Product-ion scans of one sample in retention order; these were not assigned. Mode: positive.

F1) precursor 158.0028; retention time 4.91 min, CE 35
Mass|I
60.986|863
63.002|372
67.054|207
70.065|285
78.997|5615
84.044|232
87.044|325
95.086|287
97.008|9999
106.992|8139
112.076|692
125.003|6230
130.008|242
158.003|319

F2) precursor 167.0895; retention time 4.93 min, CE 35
Mass|I
56.965|1050
79.054|325
84.960|8852
94.073|306
102.970|1348
104.058|1974
107.086|290
120.981|213
121.084|9999
125.986|253
132.052|238
149.096|253
167.090|219

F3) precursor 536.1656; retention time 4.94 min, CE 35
Mass|I
73.047|1194
91.057|731
124.020|242
149.045|2663
167.055|1996
221.085|424
223.064|660
225.043|638
239.095|569
281.051|3540
283.031|660
299.062|9999
335.979|229
344.977|1620
359.029|829
415.037|1816
503.108|2208
519.139|537
536.166|684

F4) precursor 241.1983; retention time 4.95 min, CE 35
Mass|I
75.026|7485
93.037|9999
93.070|456
98.021|325
115.057|840
118.131|342
130.967|357
213.167|851
222.911|338
241.199|4282

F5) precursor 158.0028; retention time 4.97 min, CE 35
Mass|I
60.986|945
63.002|367
70.065|401
78.997|5732
87.044|319
95.085|232
97.008|9999
106.992|9330
112.076|632
125.003|7026
130.008|241
158.003|249

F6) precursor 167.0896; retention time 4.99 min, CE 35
Mass|I
56.965|1241
79.054|404
84.960|9701
93.070|271
94.073|326
95.049|284
102.970|1683
104.058|1797
107.085|409
108.052|236
120.981|506
121.084|9999
125.986|206
132.053|230
143.997|307
149.023|206
149.096|211
167.090|269

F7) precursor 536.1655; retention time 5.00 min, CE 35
Mass|I
73.047|1326
79.004|264
80.041|281
91.057|977
119.137|270
125.986|265
145.085|271
149.045|3000
167.055|1963
221.085|488
223.064|660
225.043|828
239.096|441
258.961|276
281.051|3203
283.029|316
299.062|9999
344.977|2106
359.029|1411
415.038|2101
503.108|2502
519.138|981

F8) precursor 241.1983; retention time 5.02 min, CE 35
Mass|I
75.026|7314
85.007|334
93.036|9999
95.085|392
109.101|348
115.057|897
171.031|310
199.996|383
213.167|767
218.007|384
221.220|281
241.199|4360

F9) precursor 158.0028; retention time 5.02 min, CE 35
Mass|I
60.986|400
70.065|276
78.997|3178
97.007|9999
106.992|4970
112.076|483
120.024|394
125.003|7280
130.008|259
148.018|244
158.003|233

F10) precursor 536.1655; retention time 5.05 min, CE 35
Mass|I
73.047|719
91.057|689
117.841|244
149.045|2693
167.055|1931
168.158|276
223.064|380
225.043|555
239.095|591
265.019|267
281.051|3027
283.031|797
297.083|287
299.062|9999
341.018|537
344.977|1572
359.029|906
415.037|1683
487.400|256
503.109|2312
519.140|645
536.166|291

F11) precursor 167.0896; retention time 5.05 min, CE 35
Mass|I
56.965|1070
79.054|428
84.960|9999
93.070|316
94.073|284
102.970|1560
104.058|2147
107.085|232
109.065|225
120.981|284
121.084|9848
125.986|207
149.023|281
149.096|206
151.024|207

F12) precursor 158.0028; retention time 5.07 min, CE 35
Mass|I
60.986|483
70.065|340
78.997|2851
97.008|9999
106.992|4553
112.076|367
120.024|524
125.003|6386
130.008|283
148.019|287
158.003|251

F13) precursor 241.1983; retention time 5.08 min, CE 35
Mass|I
59.078|325
67.054|450
72.080|377
75.026|8295
76.921|362
93.036|9999
115.057|965
119.052|558
199.997|389
213.167|628
227.891|399
241.199|3977

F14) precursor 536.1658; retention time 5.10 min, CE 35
Mass|I
73.047|1191
78.960|284
85.030|220
91.057|808
106.879|224
149.045|2944
159.884|233
167.055|1896
169.206|283
221.085|922
225.042|710
239.095|665
281.051|3747
283.030|770
299.062|9999
344.977|2214
359.028|1321
415.038|2536
449.671|274
503.108|3134
519.139|1108
536.166|751

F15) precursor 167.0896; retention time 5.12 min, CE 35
Mass|I
56.965|1131
79.054|353
84.960|9999
93.070|236
94.073|262
95.049|259
102.970|1546
104.058|1642
107.086|292
109.065|211
120.981|339
121.084|8852
125.986|337
149.096|203
167.090|321

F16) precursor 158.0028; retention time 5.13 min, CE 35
Mass|I
60.986|457
70.065|251
78.997|3152
87.044|271
95.086|222
97.007|9999
106.992|5073
112.075|420
113.071|205
120.024|509
125.002|7114
130.008|246

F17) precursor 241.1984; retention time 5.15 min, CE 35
Mass|I
75.026|7319
79.877|307
93.037|9999
107.085|371
115.057|923
199.997|747
213.167|547
241.199|4001

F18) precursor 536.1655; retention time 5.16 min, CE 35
Mass|I
73.047|917
91.057|759
129.102|256
149.045|3027
167.055|1830
221.086|517
223.064|532
225.043|587
239.095|485
265.020|301
281.051|3610
283.031|848
299.062|9999
326.967|357
341.017|318
344.977|2059
359.029|1019
415.037|1710
503.108|2541
519.138|1064
536.167|504

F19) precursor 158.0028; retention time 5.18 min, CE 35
Mass|I
60.986|499
70.065|213
78.997|2876
87.044|280
95.085|223
97.007|9999
106.992|4956
112.076|566
120.023|428
125.002|7182
130.008|205
148.019|371
158.003|262

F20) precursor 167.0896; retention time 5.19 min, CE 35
Mass|I
56.965|1147
79.054|308
84.960|9999
93.070|239
94.073|267
95.049|227
102.970|1435
104.058|1617
107.086|385
109.065|211
120.981|269
121.084|8656
125.986|235
149.096|235
167.090|233

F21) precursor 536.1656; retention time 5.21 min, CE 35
Mass|I
73.047|690
91.057|544
124.095|278
149.045|3130
167.055|1691
173.834|282
200.039|284
200.049|285
221.084|563
223.064|555
225.043|662
239.095|832
244.166|262
281.051|3352
283.031|799
299.062|9999
344.976|1878
359.028|981
415.038|2136
503.109|2890
519.138|1031
536.166|615

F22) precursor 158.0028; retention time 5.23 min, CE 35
Mass|I
60.986|503
78.997|2783
95.085|272
97.007|9999
98.060|212
106.992|4702
112.075|333
120.024|467
125.002|6821
130.008|306
148.019|214

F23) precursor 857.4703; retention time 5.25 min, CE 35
Mass|I
178.282|464
260.107|309
725.930|248
789.979|357
817.197|544
817.322|870
817.447|621
817.575|534
852.872|318
853.068|292
854.001|263
855.272|285
855.475|316
855.573|308
855.673|241
855.774|547
855.873|298
857.473|9999

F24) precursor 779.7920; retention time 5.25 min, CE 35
Mass|I
260.107|667
678.721|474
725.931|611
726.509|865
726.622|1527
726.733|1477
726.844|1011
726.952|871
775.521|690
777.794|761
777.886|481
777.979|689
778.067|574
778.159|783
778.248|836
779.793|9999

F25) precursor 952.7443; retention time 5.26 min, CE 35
Mass|I
178.281|339
260.107|343
913.703|262
933.939|341
934.081|312
944.633|297
947.406|235
947.522|321
947.638|228
947.748|320
947.857|262
947.968|244
950.300|254
950.408|234
950.523|337
950.634|380
950.741|536
950.857|579
950.968|293
951.075|291
951.184|274
952.745|9999

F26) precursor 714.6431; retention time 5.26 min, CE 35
Mass|I
178.283|741
260.107|690
653.959|893
654.059|1266
654.159|1427
654.260|1129
654.360|739
710.810|692
711.147|702
713.062|699
714.646|9999

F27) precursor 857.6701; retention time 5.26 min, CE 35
Mass|I
260.107|474
661.409|345
682.635|345
725.931|376
789.979|358
817.072|552
817.197|492
817.324|690
817.447|911
817.573|768
817.698|459
851.872|409
852.070|388
852.670|351
855.668|434
855.772|551
855.874|442
855.975|347
857.672|9999

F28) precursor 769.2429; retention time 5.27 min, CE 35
Mass|I
178.280|510
178.290|353
260.107|417
654.122|309
713.837|476
713.949|916
714.062|482
714.170|731
714.283|404
714.396|395
732.957|354
762.511|329
766.327|331
767.427|531
767.700|543
769.245|9999

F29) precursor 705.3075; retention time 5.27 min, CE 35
Mass|I
260.106|694
642.453|831
642.554|633
642.654|1610
642.755|714
642.853|652
642.954|1183
643.056|660
653.870|738
678.719|606
700.388|589
701.474|548
703.640|643
703.726|977
705.308|9999

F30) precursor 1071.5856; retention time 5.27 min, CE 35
Mass|I
178.280|447
178.290|378
260.107|322
909.841|171
910.178|216
1065.952|161
1066.213|159
1067.839|190
1069.084|150
1069.214|262
1069.337|323
1069.462|533
1069.584|285
1069.714|233
1071.589|9999

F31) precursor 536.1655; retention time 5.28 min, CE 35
Mass|I
73.047|937
91.057|837
149.045|2488
167.055|2069
173.889|214
221.084|376
223.064|282
225.043|465
237.994|201
239.095|457
281.051|3415
283.031|596
299.062|9999
331.937|245
341.018|323
344.977|1979
359.029|908
415.037|1505
452.872|260
503.109|2724
519.140|1193
536.167|529

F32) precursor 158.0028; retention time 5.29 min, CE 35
Mass|I
60.986|1037
63.002|298
70.065|341
78.997|5829
84.044|220
87.044|379
95.049|206
95.086|301
97.008|9999
106.992|8852
112.076|720
125.003|7109
130.008|284
158.003|465

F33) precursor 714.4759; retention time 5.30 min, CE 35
Mass|I
260.107|1002
546.511|1124
653.857|861
653.957|1113
654.058|2125
654.158|1593
654.260|1448
678.386|774
682.636|725
709.893|932
710.982|651
711.895|744
714.480|9999

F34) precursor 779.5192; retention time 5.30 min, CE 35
Mass|I
260.107|573
682.633|398
726.403|673
726.507|987
726.619|939
726.732|1392
726.842|571
726.956|403
775.427|388
775.518|577
776.977|550
777.793|624
777.883|409
777.974|536
779.521|9999

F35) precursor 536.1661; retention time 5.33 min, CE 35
Mass|I
73.047|1013
79.085|244
91.057|741
96.026|261
149.045|2622
167.055|1721
221.085|559
223.064|471
225.043|584
239.095|679
281.051|3166
283.031|797
299.062|9999
344.977|2043
359.029|697
415.038|1858
503.109|2280
514.276|250
517.401|266
519.139|644
536.167|456

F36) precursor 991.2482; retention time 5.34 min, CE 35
Mass|I
593.321|6225
593.822|2995
594.323|1581
691.381|2284
691.882|1439
981.759|1081
985.038|1285
986.438|1272
986.570|1063
986.677|1084
987.675|1950
988.193|1348
988.370|3073
988.769|1460
988.954|1110
989.315|1004
991.253|9999

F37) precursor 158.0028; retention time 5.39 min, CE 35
Mass|I
60.986|606
70.065|237
78.997|2964
97.008|9999
106.992|4580
112.076|471
120.024|434
125.003|6869
130.008|272
148.018|317

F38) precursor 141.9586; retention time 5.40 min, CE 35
Mass|I
55.018|5115
55.054|6400
56.049|4641
56.942|4555
59.930|3221
67.054|3781
68.050|3313
71.060|3635
72.044|4365
72.937|3751
96.044|8500
96.081|6438
98.043|3294
98.060|4585
100.039|3614
113.964|7403
118.967|9999
124.039|7659
124.052|3208
124.059|6092
124.076|6455
132.969|2922

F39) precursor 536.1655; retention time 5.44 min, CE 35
Mass|I
73.047|1084
91.057|928
107.129|230
109.122|244
149.045|2453
167.055|1953
203.805|236
221.084|339
223.064|409
225.043|568
239.095|657
281.051|3017
283.031|640
285.912|288
297.083|240
299.062|9999
344.977|2082
359.029|840
415.037|1803
503.109|2088
519.140|868
536.166|516

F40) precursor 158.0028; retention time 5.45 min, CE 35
Mass|I
60.986|575
78.997|2866
87.044|263
95.086|227
97.007|9999
106.992|4292
112.076|529
120.023|430
125.002|6533
130.008|315
148.018|339

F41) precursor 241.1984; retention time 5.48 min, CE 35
Mass|I
57.002|408
75.026|7768
93.037|9999
94.903|397
115.057|998
125.935|428
163.174|403
199.997|930
213.166|492
218.006|583
241.199|3828

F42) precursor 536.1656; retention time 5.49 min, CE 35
Mass|I
73.047|1225
91.057|693
149.045|2695
167.055|1977
221.085|523
221.801|253
223.064|465
225.043|575
228.757|235
239.095|597
281.051|3357
283.031|867
299.062|9999
344.977|2235
359.029|1199
415.038|1843
503.109|2412
519.140|933
536.162|553

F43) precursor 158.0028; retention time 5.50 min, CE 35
Mass|I
60.986|494
70.065|224
78.997|3139
84.081|218
95.085|347
97.007|9999
106.992|5463
112.076|509
120.024|546
125.002|7572
130.008|338
140.071|227
148.019|398
158.003|280

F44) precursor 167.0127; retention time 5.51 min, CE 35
Mass|I
56.965|1165
79.054|417
84.960|9999
93.070|255
94.073|296
95.049|218
102.970|1730
104.057|1418
107.085|408
109.065|204
120.981|314
121.084|6733
125.986|355
149.096|224

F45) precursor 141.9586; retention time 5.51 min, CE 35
Mass|I
54.034|3869
55.054|4991
56.942|4382
68.049|4412
70.065|4806
71.060|3326
95.060|3863
95.086|3276
96.044|9999
97.040|7451
98.060|3342
100.039|3483
100.076|5162
100.112|5046
113.964|5628
114.055|4288
114.091|5675
118.963|3814
118.967|7512
124.039|5648
124.059|5956
124.076|3728

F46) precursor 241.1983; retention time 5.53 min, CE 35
Mass|I
55.054|416
61.057|398
69.091|358
75.026|8612
93.037|9999
93.070|428
97.871|402
115.057|563
199.997|1094
213.167|853
241.199|4179

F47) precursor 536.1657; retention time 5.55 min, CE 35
Mass|I
73.047|1042
91.057|716
149.045|2553
167.055|1931
168.851|246
185.952|235
221.085|549
223.063|430
225.043|636
239.095|737
272.134|274
281.051|2934
283.031|799
299.062|9999
344.977|2014
359.029|1178
415.037|1848
503.108|2717
519.137|475
536.167|508

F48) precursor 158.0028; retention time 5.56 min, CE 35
Mass|I
60.986|500
70.065|249
78.997|3200
87.044|285
95.086|210
97.008|9999
106.992|4550
112.076|569
120.024|480
125.003|6630
130.008|341
148.019|313
158.003|244

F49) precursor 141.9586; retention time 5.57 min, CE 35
Mass|I
53.901|2816
55.018|6375
55.054|7004
56.049|3560
58.065|3555
59.930|3658
67.054|3132
68.049|8234
70.065|5595
72.044|3602
72.937|4749
96.044|7082
96.081|4142
97.040|6068
113.964|9999
114.055|3597
114.066|4418
114.092|3722
118.967|7026
124.039|8769
124.059|5637
124.076|3499

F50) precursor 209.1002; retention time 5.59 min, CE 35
Mass|I
104.058|464
121.084|9999
163.095|489
167.090|1380

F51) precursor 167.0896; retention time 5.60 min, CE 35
Mass|I
56.965|721
79.054|337
84.960|5771
94.073|319
102.970|904
104.058|2048
107.085|202
109.065|201
120.981|211
121.084|9999
125.986|224
132.052|255
167.090|288

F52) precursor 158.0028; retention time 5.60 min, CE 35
Mass|I
58.065|200
60.986|425
70.065|237
78.997|3274
87.044|298
95.085|244
97.007|9999
106.992|5888
112.075|514
120.023|514
125.002|7778
130.008|259
148.019|442

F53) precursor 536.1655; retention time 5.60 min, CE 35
Mass|I
73.047|1012
91.057|548
149.045|2386
167.055|1870
198.978|244
221.085|481
223.064|517
225.044|400
239.095|441
272.056|217
281.051|3130
283.030|670
299.062|9999
341.020|296
344.977|1581
359.029|710
393.170|206
415.038|1623
503.108|2502
510.892|245
519.139|906
536.167|372

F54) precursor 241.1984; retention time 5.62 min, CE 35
Mass|I
66.046|345
75.026|7763
76.961|345
80.948|323
80.955|305
81.070|354
93.037|9999
95.085|355
96.995|356
109.101|354
115.057|928
171.935|310
200.859|327
223.188|377
241.199|3469

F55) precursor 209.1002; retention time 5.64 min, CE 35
Mass|I
60.028|269
79.054|280
84.960|1187
104.057|607
105.070|371
107.085|300
121.084|9999
143.131|315
149.096|284
163.095|643
167.089|1383
179.846|291
191.107|309

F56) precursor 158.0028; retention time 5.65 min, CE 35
Mass|I
57.070|206
60.986|1042
70.065|391
78.997|5761
84.044|234
87.044|367
87.092|217
95.086|344
97.008|9999
106.992|9130
112.076|853
120.024|357
125.003|7353
158.003|268

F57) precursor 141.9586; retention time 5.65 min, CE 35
Mass|I
55.054|9999
56.049|4087
56.942|5809
59.930|5940
68.049|8146
70.065|7089
72.044|4746
72.937|4258
79.054|4773
96.044|8194
96.081|5411
98.060|4004
100.039|5092
100.957|4348
113.964|7940
114.055|5758
115.054|4392
118.967|8462
123.055|3970
124.039|4571
124.059|6458
124.076|5027

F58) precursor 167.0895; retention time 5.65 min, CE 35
Mass|I
56.965|1252
79.054|361
84.960|9999
95.049|280
102.970|1366
104.058|1081
107.085|404
109.065|310
120.981|259
121.084|6269
125.986|323
149.096|209
167.090|220

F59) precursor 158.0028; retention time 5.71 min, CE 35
Mass|I
60.986|901
63.002|343
70.065|374
78.997|5761
84.044|310
87.044|416
95.049|204
95.085|311
97.007|9999
98.060|324
102.091|200
106.992|8837
112.076|691
113.071|237
120.024|251
125.003|6703
130.008|224
158.003|338

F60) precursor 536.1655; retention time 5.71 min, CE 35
Mass|I
73.047|1024
91.057|679
149.045|2722
155.910|253
167.055|1831
221.085|339
223.064|490
225.043|679
239.096|531
281.051|4226
283.031|645
288.168|286
299.062|9999
341.019|490
344.977|2420
359.028|1023
415.037|1782
503.108|2815
503.551|302
515.978|246
519.140|797
536.166|641

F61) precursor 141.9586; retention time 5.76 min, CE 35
Mass|I
53.936|3712
55.054|6472
56.049|4265
59.930|6199
68.049|6677
70.065|7162
71.060|3954
72.937|4179
74.958|3814
81.070|7230
96.044|5811
96.081|5846
97.040|3786
98.043|3729
100.039|5774
100.050|4361
113.964|9999
114.055|3666
118.968|6843
124.039|6649
124.059|6239
125.072|3937

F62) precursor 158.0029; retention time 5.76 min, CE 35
Mass|I
55.054|214
60.986|981
63.002|311
67.054|289
69.070|227
70.065|418
78.997|5571
87.044|247
95.086|276
97.007|9999
98.060|211
106.992|8979
112.076|624
120.024|213
125.003|6752
134.987|217
158.003|251

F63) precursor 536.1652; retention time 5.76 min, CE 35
Mass|I
73.047|655
91.057|531
149.045|2734
167.055|1467
221.085|416
223.064|588
225.043|527
226.102|217
239.095|578
281.051|3791
283.031|751
285.010|231
299.062|9999
326.966|326
341.018|431
344.977|2108
359.029|1142
391.134|223
415.038|2291
503.108|2900
519.140|650
536.165|372

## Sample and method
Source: Homo sapiens
Acquired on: Thermo Orbitrap Fusion Lumos Tribrid
Run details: material: pre-infusion CD19 CAR-T cells; clinical group: leukemia; method: reversed-phase positive mode; sample source: CAR-T cells; outcome: Short term responders
Study: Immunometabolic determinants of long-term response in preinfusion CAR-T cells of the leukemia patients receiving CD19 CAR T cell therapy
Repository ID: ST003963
